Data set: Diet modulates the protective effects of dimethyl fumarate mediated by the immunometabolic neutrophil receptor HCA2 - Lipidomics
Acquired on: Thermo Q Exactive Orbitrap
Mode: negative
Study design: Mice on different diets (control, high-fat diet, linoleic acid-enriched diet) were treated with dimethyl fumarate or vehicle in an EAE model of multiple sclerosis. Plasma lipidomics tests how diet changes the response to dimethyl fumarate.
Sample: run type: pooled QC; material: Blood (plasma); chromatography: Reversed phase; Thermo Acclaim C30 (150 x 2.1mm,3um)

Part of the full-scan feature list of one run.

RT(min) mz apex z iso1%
12.97 1770.206 2.4e5 1 87
12.97 1610.182 2.4e5 1 95
12.97 2566.837 2.4e5 1 158
12.97 2679.749 2.2e5 1 172
12.97 1678.169 2.1e5 1 126
12.97 962.569 1.9e5 1 43
12.97 2703.810 1.9e5 - -
12.97 1838.193 1.8e5 1 76
12.97 2634.811 1.6e5 1 150
12.97 2747.735 1.5e5 1 150
12.97 1750.171 1.5e5 - -
12.97 1637.202 1.3e5 1 95
12.97 1814.146 1.3e5 1 79
12.97 2694.758 1.3e5 - -
12.97 1633.228 1.2e5 1 141
12.97 1906.175 1.1e5 1 91
12.97 1080.785 1.1e5 1 63
12.97 916.568 1.1e5 - -
12.97 2570.811 1.1e5 - -
12.97 1818.156 9.4e4 - -
12.97 2602.747 8.6e4 - -
12.97 1850.226 8.0e4 - -
12.97 1132.607 7.2e4 - -
13.01 1892.163 5.5e5 1 118
13.01 1847.228 3.2e5 1 93
13.01 982.599 2.8e5 1 65
13.01 869.675 2.4e5 1 49
13.01 836.582 2.2e5 1 65
13.01 917.587 2.1e5 1 44
13.01 1746.157 2.0e5 1 79
13.01 1903.121 1.4e5 - -
13.01 1970.106 1.3e5 - -
13.01 937.661 1.2e5 - -
13.01 944.619 1.0e5 - -
13.01 1909.150 9.8e4 1 86
13.08 1059.622 3.9e5 1 54
13.08 1834.131 2.6e5 - -
13.08 958.557 2.2e5 1 52
13.08 1915.219 1.8e5 1 103
13.08 985.575 1.4e5 - -
